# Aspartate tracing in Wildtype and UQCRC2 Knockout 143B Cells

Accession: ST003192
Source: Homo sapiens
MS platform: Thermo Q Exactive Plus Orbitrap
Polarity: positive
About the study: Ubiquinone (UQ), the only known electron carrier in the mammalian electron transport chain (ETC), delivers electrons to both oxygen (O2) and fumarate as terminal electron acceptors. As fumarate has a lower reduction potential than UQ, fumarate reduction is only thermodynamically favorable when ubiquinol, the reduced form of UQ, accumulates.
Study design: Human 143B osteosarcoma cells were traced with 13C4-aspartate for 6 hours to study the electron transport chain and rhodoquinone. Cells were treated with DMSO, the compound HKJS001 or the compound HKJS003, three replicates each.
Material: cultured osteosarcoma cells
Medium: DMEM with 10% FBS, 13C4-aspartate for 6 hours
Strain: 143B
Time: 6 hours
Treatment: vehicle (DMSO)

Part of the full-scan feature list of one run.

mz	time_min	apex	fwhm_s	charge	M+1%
88.076	0.15	6.0e6	10	-	-
88.076	0.24	6.4e6	10	-	-
74.097	0.27	1.6e7	16	-	-
75.101	0.34	6.8e5	15	-	-
144.982	0.44	1.1e7	6	1	4
171.149	0.44	7.6e6	25	-	-
157.079	0.44	6.6e5	6	-	-
130.159	0.54	4.2e6	15	-	-
74.097	0.61	1.3e7	16	-	-
171.149	0.61	7.8e6	22	-	-
88.076	0.73	6.7e6	15	-	-
74.097	0.78	1.2e7	6	-	-
74.097	0.83	1.2e7	28	-	-
123.055	0.88	1.4e6	29	-	-
88.022	0.90	6.6e5	36	-	-
130.159	0.97	5.7e6	26	-	-
144.982	1.00	2.6e6	32	-	-
146.980	1.00	1.1e6	32	-	-
88.076	1.02	7.3e6	9	-	-
171.149	1.05	8.0e6	20	-	-
88.076	1.07	7.4e6	13	-	-
123.055	1.22	1.4e6	25	-	-
74.097	1.29	9.9e6	25	-	-
130.159	1.29	7.9e6	19	-	-
171.149	1.29	7.8e6	6	-	-
88.076	1.29	7.2e6	39	-	-
155.154	1.31	5.5e6	9	1	9
104.107	1.31	3.6e6	6	1	5
86.097	1.31	1.7e6	7	1	5
183.185	1.31	1.2e6	13	-	-
157.079	1.31	8.7e5	6	-	-
229.170	1.31	7.6e5	16	-	-
213.138	1.31	3.8e5	22	-	-
118.123	1.31	3.3e5	6	-	-
155.154	1.41	3.2e6	16	-	-
520.355	1.41	2.0e6	9	1	33
627.534	1.41	5.6e5	9	1	41
504.323	1.41	4.8e5	9	1	29
904.589	1.41	4.3e5	9	1	62
538.519	1.41	3.9e5	9	1	33
